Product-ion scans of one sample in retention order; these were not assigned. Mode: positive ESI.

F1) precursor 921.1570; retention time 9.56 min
mass	intensity
919.145	5
918.126	29
917.626	83
917.126	100
916.622	52
911.626	7
894.618	7
894.128	9
893.633	11
864.601	6
854.577	6
853.599	6
795.547	17
789.988	7
737.505	13
679.458	8
677.984	6
621.423	11
563.384	7
561.357	7
505.332	10
447.300	12
389.249	8
331.215	6
302.212	7
273.184	10
244.172	10
233.178	10
215.145	12
186.126	7
175.134	15
158.966	7
157.119	12
117.090	15
115.074	6
99.079	6

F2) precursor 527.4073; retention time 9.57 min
mass	intensity
527.407	100
525.866	2
525.604	1
525.429	3
525.366	2
525.294	1
524.599	2
524.413	3
524.143	1
522.459	1
509.330	1
484.692	1
457.859	1
452.719	1
397.273	1
389.846	1
362.937	2
357.228	1
328.820	1
275.164	1
244.138	1
243.136	4
235.095	1
228.147	1
226.950	14
226.915	1
226.855	1
221.148	1
218.922	2
215.104	6
208.914	1
179.232	1
158.966	3
141.169	1
101.095	1
90.976	3

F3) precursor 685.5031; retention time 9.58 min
mass	intensity
685.502	100
683.929	3
683.547	7
683.482	25
683.423	4
682.543	3
682.477	4
682.430	4
682.115	8
681.984	2
681.767	3
667.613	3
647.349	4
629.759	3
629.426	11
629.102	7
628.767	9
429.277	3
403.241	6
402.234	28
401.230	78
401.157	4
399.214	3
391.238	3
386.340	3
375.218	3
249.105	5
226.946	3

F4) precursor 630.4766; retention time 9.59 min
mass	intensity
628.762	100
628.425	3
317.172	7

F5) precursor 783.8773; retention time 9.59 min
mass	intensity
783.877	100
782.291	2
782.222	6
781.872	5
781.555	11
781.213	3
781.053	3
780.589	7
780.524	6
779.512	4
778.584	2
776.553	2
764.884	4
764.526	5
764.175	2
763.510	3
628.762	3
583.884	2
505.308	3
503.292	3
501.280	3
482.504	2
226.951	2
203.125	2
101.097	4
99.079	3
90.977	3

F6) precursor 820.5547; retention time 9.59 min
mass	intensity
820.558	100
818.586	17
818.066	4
817.680	3
817.585	14
817.232	3
817.052	4
816.661	4
816.612	7
816.563	9
816.071	3
803.621	3
798.543	5
798.069	6
798.024	4
797.556	7
785.507	3
769.026	3
768.518	4
765.204	3
764.531	5
764.202	5
744.633	3
543.347	4
485.284	3
461.272	3
365.159	3
337.107	3
320.199	3
258.793	3
226.952	4
217.123	3
117.090	4
115.077	3

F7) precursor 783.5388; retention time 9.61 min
mass	intensity
783.539	100
781.883	8
781.742	2
781.572	7
781.531	6
781.236	3
780.579	6
779.584	3
779.517	2
764.532	5
764.195	5
737.507	2
724.831	2
714.525	3
670.456	2
647.461	2
554.363	2
505.336	2
501.279	4
497.322	2
438.289	5
331.204	2
305.879	2
264.170	2
87.042	2

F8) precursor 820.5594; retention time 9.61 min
mass	intensity
820.555	100
818.574	12
818.076	5
818.038	3
817.707	2
817.601	10
816.634	4
816.575	5
813.767	2
800.034	2
798.052	5
797.875	3
797.546	3
786.007	3
785.498	3
765.188	6
764.878	5
680.525	2
555.870	2
546.410	3
535.371	2
488.883	2
341.209	2
313.204	2
271.153	2
261.149	2
233.146	3
226.955	4
216.916	2
211.096	2
177.007	2
101.070	3

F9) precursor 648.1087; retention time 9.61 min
mass	intensity
648.110	100
646.477	28
645.472	41
644.505	5
629.761	8
629.429	32
629.094	57
628.765	46
628.661	4
628.542	4
628.080	6
622.777	4
581.451	4
564.407	5
511.379	4
447.294	5
361.230	16
360.222	5
344.226	4
338.147	4
338.117	7
337.104	93
243.944	6
227.206	5
226.949	5
81.071	4

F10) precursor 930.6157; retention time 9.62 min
mass	intensity
930.623	100
928.647	12
928.148	6
927.654	7
926.697	2
926.638	2
909.629	2
909.120	3
908.628	5
908.125	11
907.621	10
853.596	2
795.547	3
794.614	2
793.604	7
792.598	13
738.500	2
737.502	3
679.459	5
621.422	5
603.411	2
563.381	3
447.290	4
430.925	2
429.276	2
389.250	4
313.198	2
226.949	3
87.043	3

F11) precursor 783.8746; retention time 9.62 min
mass	intensity
783.877	100
782.224	2
781.560	6
781.491	4
781.196	3
780.615	3
780.537	4
764.874	4
764.535	3
764.190	6
750.491	2
715.509	3
645.446	4
619.389	2
583.403	2
525.858	2
502.274	2
501.282	3
499.271	4
485.354	2
458.264	2
325.234	3
292.867	2
233.078	2
158.965	3
81.031	2

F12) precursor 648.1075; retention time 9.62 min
mass	intensity
648.107	100
646.508	14
646.442	23
645.508	17
645.456	28
644.493	4
632.465	4
629.763	7
629.437	20
629.098	32
628.760	32
605.459	3
587.478	2
583.271	2
553.375	3
409.260	2
362.242	2
361.232	9
338.108	2
337.103	32
325.215	3
233.076	9
226.947	2
175.133	3
101.069	4

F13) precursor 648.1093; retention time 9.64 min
mass	intensity
648.108	100
646.446	16
646.380	3
645.449	22
644.494	3
629.770	4
629.423	8
629.097	21
629.039	3
628.765	20
628.425	2
621.419	2
605.468	3
525.039	2
389.253	4
361.234	14
339.108	3
338.118	4
337.105	37
325.214	4
247.827	4
247.157	3
234.084	2
233.075	10
117.090	3

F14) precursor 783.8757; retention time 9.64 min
mass	intensity
783.872	100
782.204	2
781.887	5
781.573	7
781.507	4
780.569	2
780.508	4
779.508	2
764.866	3
764.198	5
763.031	2
740.145	2
646.448	2
645.453	4
505.342	2
501.295	2
497.326	2
487.329	2
325.222	2
256.168	2
233.179	3
233.076	3
117.093	2

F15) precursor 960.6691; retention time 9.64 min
mass	intensity
960.664	100
959.128	2
958.661	7
958.337	3
958.195	7
958.008	3
957.706	7
957.657	5
956.984	2
956.722	2
951.978	2
945.179	2
939.006	2
936.687	2
932.642	8
932.154	28
931.648	26
931.542	2
931.121	11
930.614	16
924.170	2
902.703	2
900.277	2
891.629	2
871.040	2
794.461	2
793.600	8
792.604	6
485.361	4
427.241	2
337.108	4
331.212	2
277.217	2
277.175	2
226.947	3
149.056	2

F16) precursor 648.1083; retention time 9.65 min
mass	intensity
648.110	100
646.441	8
645.491	9
645.460	10
644.497	4
629.761	2
629.420	4
629.095	8
628.765	6
505.325	1
445.279	2
389.258	2
362.249	1
361.230	5
338.113	3
337.105	18
305.870	2
267.174	1
233.176	1
233.075	2
117.090	2

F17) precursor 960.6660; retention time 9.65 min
mass	intensity
960.663	100
958.665	5
958.237	1
958.182	3
958.103	1
958.009	1
957.698	6
957.652	5
957.001	2
956.689	2
956.581	2
933.150	2
932.652	7
932.143	10
931.632	10
931.118	9
930.615	7
793.595	2
792.603	6
679.460	2
647.482	1
645.396	1
587.477	1
531.311	2
487.364	1
472.293	1
271.159	1
226.954	3
158.966	1
87.043	2

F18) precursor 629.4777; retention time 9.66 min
mass	intensity
629.473	100
627.496	6
626.498	8
626.429	4
625.495	3
621.427	2
563.369	2
447.290	2
389.253	2
380.252	2
371.242	2
351.232	2
345.202	5
319.180	2
318.176	14
317.173	62
267.175	2
226.951	5
186.121	2
117.089	2
99.081	2
81.032	2

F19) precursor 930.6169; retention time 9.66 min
mass	intensity
930.622	100
928.647	9
928.144	8
927.658	4
927.605	1
927.515	1
926.663	1
926.613	1
909.124	4
908.625	5
908.120	9
907.624	9
901.607	1
879.093	2
855.597	1
795.536	1
794.597	1
793.597	4
793.524	1
792.594	8
737.502	1
648.445	1
647.407	1
621.411	1
517.314	1
505.340	1
429.289	1
362.930	1
259.136	1
226.950	2
203.125	1
117.093	1
87.045	2

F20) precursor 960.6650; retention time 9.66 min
mass	intensity
960.665	100
959.001	1
958.694	4
958.324	1
958.183	2
957.678	3
957.200	1
956.980	1
956.790	1
956.681	1
954.731	1
932.640	2
932.137	5
931.643	5
931.127	5
930.620	6
911.637	1
794.605	1
728.989	1
647.431	1
622.416	1
621.406	1
563.385	2
503.312	1
485.365	1
447.289	2
389.249	1
226.954	1
213.111	1
175.128	1
115.077	1
87.042	1

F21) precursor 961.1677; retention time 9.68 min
mass	intensity
961.169	100
959.660	23
959.529	1
959.197	3
959.094	1
958.685	5
958.191	3
958.103	1
957.999	1
957.716	1
957.667	2
957.605	1
957.177	1
954.725	1
932.655	1
932.151	3
931.640	4
931.124	3
930.623	4
853.585	1
793.528	1
738.490	1
737.497	1
680.452	1
679.469	1
621.415	1
563.367	1
371.241	1
226.951	2
157.120	1
117.091	1

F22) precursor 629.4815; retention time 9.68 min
mass	intensity
629.474	100
627.914	3
627.641	4
627.484	14
626.510	12
626.432	4
626.281	3
575.051	3
505.334	4
503.317	3
447.295	4
389.246	3
371.241	3
347.222	4
345.201	6
343.225	2
319.189	4
318.176	8
317.171	65
284.811	2
235.096	2
226.950	13
158.965	7

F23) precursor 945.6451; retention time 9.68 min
mass	intensity
945.645	100
943.669	14
943.181	7
942.745	3
942.665	8
942.455	3
941.666	7
924.125	3
923.648	7
923.136	13
922.646	5
918.960	3
911.636	4
882.695	3
853.591	4
795.545	2
738.491	3
737.505	2
737.449	2
630.492	3
629.488	4
603.428	3
563.379	3
487.342	2
418.282	3
378.881	2
365.131	4
362.917	3
330.220	3
317.167	4
302.202	3
244.161	5
226.950	5
200.951	3
117.094	3
115.075	3

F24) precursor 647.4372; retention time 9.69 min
mass	intensity
647.438	100
645.787	3
645.484	7
640.778	3
628.758	4
621.413	3
609.423	3
608.422	9
603.409	3
505.337	4
467.313	3
445.279	2
363.913	4
361.233	3
338.108	3
337.103	15
331.214	3
306.202	3
302.212	3
286.861	3
247.828	3
244.164	3
215.146	2
186.126	4
157.104	3

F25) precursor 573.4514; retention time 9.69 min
mass	intensity
573.451	100
571.567	5
571.441	14
571.382	4
571.311	4
571.047	3
570.471	16
568.957	4
550.515	5
527.359	6
524.990	4
501.406	3
449.913	3
416.959	4
337.108	9
318.219	6
317.208	8
292.197	4
291.192	13
291.145	3
290.176	4
287.160	5
268.938	4
263.165	10
261.145	7
259.131	4
252.127	5
240.153	4
235.124	5
234.121	11
233.113	46
227.200	9
226.957	5
145.099	4
90.974	3
83.085	3

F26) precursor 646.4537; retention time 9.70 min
mass	intensity
644.490	47
643.492	69
641.939	33
628.760	42
628.058	31
622.421	32
608.410	79
563.369	45
505.329	44
496.333	55
467.306	34
445.280	34
389.250	68
361.231	37
337.105	100
331.218	50
286.864	47
247.832	36
186.124	38
87.042	35

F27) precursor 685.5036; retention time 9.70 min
mass	intensity
685.504	100
683.782	3
683.526	7
683.475	7
683.419	3
682.633	3
682.548	4
681.779	2
654.460	3
404.247	9
403.241	13
402.233	27
401.229	79
226.951	3
101.072	14

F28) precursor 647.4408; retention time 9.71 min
mass	intensity
647.435	100
645.503	10
621.421	6
608.418	5
563.382	5
505.334	3
503.320	4
496.330	4
467.311	4
447.294	6
438.290	4
371.244	4
337.105	23
331.216	3
305.871	5
273.185	4
267.177	5
247.827	4
233.165	3
186.122	6
117.088	5
101.097	4
99.079	5
81.031	5

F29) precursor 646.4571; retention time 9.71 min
mass	intensity
646.456	60
644.462	25
643.492	45
643.457	30
621.414	31
608.426	52
505.327	46
503.318	28
447.289	64
409.266	25
389.251	51
337.109	100
305.869	39
286.853	27
248.167	32
233.174	31
186.123	36
101.096	41

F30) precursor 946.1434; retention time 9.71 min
mass	intensity
946.143	100
944.642	13
944.171	5
943.651	14
943.157	4
941.644	3
923.643	6
923.153	6
922.637	7
911.627	3
893.613	3
882.675	2
881.628	2
853.592	3
703.535	2
631.417	2
630.489	2
629.472	4
621.412	4
564.369	3
561.356	2
505.337	2
476.309	2
447.289	4
389.243	2
365.127	3
362.922	2
331.230	3
256.164	2
244.164	3
215.147	2
186.122	2
175.132	3
117.088	3
99.081	3
87.045	3

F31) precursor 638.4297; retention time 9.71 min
mass	intensity
638.428	100
635.513	12
635.430	6
623.403	5
621.420	5
574.899	5
563.379	7
496.331	9
487.821	5
467.311	5
447.303	6
438.288	7
430.908	5
429.278	8
409.770	10
409.270	8
389.253	8
379.244	8
329.207	19
327.193	10
273.185	8
267.177	6
247.831	7
227.809	7
226.951	13
186.126	5
175.131	9
158.969	7
117.090	8
115.074	6
108.084	5

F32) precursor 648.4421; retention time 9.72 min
mass	intensity
648.443	100
646.796	1
646.456	1
646.423	1
645.493	1
505.333	1
447.290	1
389.252	1
337.104	3
325.220	1
305.871	1
267.176	1
247.828	1
244.165	1
233.170	1
215.145	1
186.123	1
117.090	1
99.081	1
81.032	1

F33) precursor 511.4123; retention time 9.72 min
mass	intensity
511.412	100
509.579	1
509.510	2
509.251	2
508.586	1
506.990	1
505.078	1
481.328	1
479.372	1
472.357	1
469.308	1
463.277	1
458.401	1
426.371	1
416.845	1
328.243	1
316.192	1
307.265	1
282.279	1
273.200	1
254.247	1
253.258	1
228.146	3
227.141	15
217.160	1
216.925	1
207.961	1
185.886	1
179.149	1
174.016	1
143.936	1
140.069	1
80.947	1

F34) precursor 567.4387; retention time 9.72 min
mass	intensity
567.439	100
565.435	2
565.354	2
564.534	2
564.372	2
564.172	2
558.699	1
546.536	1
500.941	1
499.382	1
431.912	1
430.921	7
363.028	1
362.926	5
352.874	3
326.267	4
311.201	1
294.937	4
294.905	1
284.175	8
283.169	41
282.281	2
272.273	2
244.106	2
230.995	2
226.952	10
226.918	2
211.133	1
193.062	1
175.112	2
158.962	2
129.986	1
125.132	1
90.973	6
81.073	2
81.030	2

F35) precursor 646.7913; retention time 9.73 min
mass	intensity
646.785	28
643.510	46
621.412	41
563.373	52
505.332	67
503.315	32
496.325	36
447.291	51
409.264	36
389.253	48
380.250	31
361.238	48
337.104	100
331.212	51
313.200	41
305.869	35
286.860	41
247.831	48
186.126	40
117.089	28
101.072	64
81.032	32

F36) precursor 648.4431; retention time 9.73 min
mass	intensity
648.444	100
646.786	1
646.505	1
646.457	1
645.506	1
641.451	1
621.416	1
563.377	1
505.336	1
447.294	1
389.256	1
361.237	1
337.103	2
305.872	1
286.856	1
267.179	1
255.157	1
247.832	1
186.125	1
117.091	1
99.080	1

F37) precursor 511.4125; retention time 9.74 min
mass	intensity
511.413	100
509.591	1
509.439	1
509.231	1
508.697	1
508.343	1
506.616	1
506.059	1
468.023	1
454.463	1
426.982	1
418.430	1
307.261	2
299.305	1
283.262	1
255.194	1
242.285	1
229.236	1
228.142	3
228.105	1
227.141	15
208.881	1
201.044	1
175.956	1
173.080	1
145.081	1
142.940	1
107.963	1
101.075	1
80.948	1

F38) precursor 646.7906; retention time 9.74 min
mass	intensity
646.789	39
643.492	63
643.453	34
640.782	34
622.421	44
621.421	64
563.380	79
525.355	56
505.335	59
503.322	31
487.327	31
467.307	54
447.292	41
409.769	29
409.271	37
389.253	100
361.233	51
337.102	73
305.877	39
248.164	29
247.831	55
186.126	49
81.031	33

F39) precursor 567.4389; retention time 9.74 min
mass	intensity
567.439	100
565.714	7
565.568	5
565.449	5
565.373	3
565.324	7
565.054	15
564.740	5
564.636	3
564.387	4
563.687	5
551.461	3
544.971	4
430.914	10
376.267	3
362.929	30
326.265	4
310.308	6
299.299	4
296.210	3
294.940	6
284.169	14
283.167	42
269.136	3
265.924	3
249.160	3
245.153	4
243.139	3
242.157	3
226.950	39
211.138	4
203.065	3
196.096	3
193.119	3
158.964	27
90.978	7

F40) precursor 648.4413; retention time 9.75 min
mass	intensity
648.442	100
646.794	1
646.504	1
646.448	1
645.499	1
621.418	1
563.374	1
447.290	1
389.255	1
337.105	2
305.870	1
247.830	1
244.166	1

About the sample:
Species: Homo sapiens
Acquired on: maXis
Material: feces
Data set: Danone fermentation study
Keywords: fecal, fermentation, fermented foods
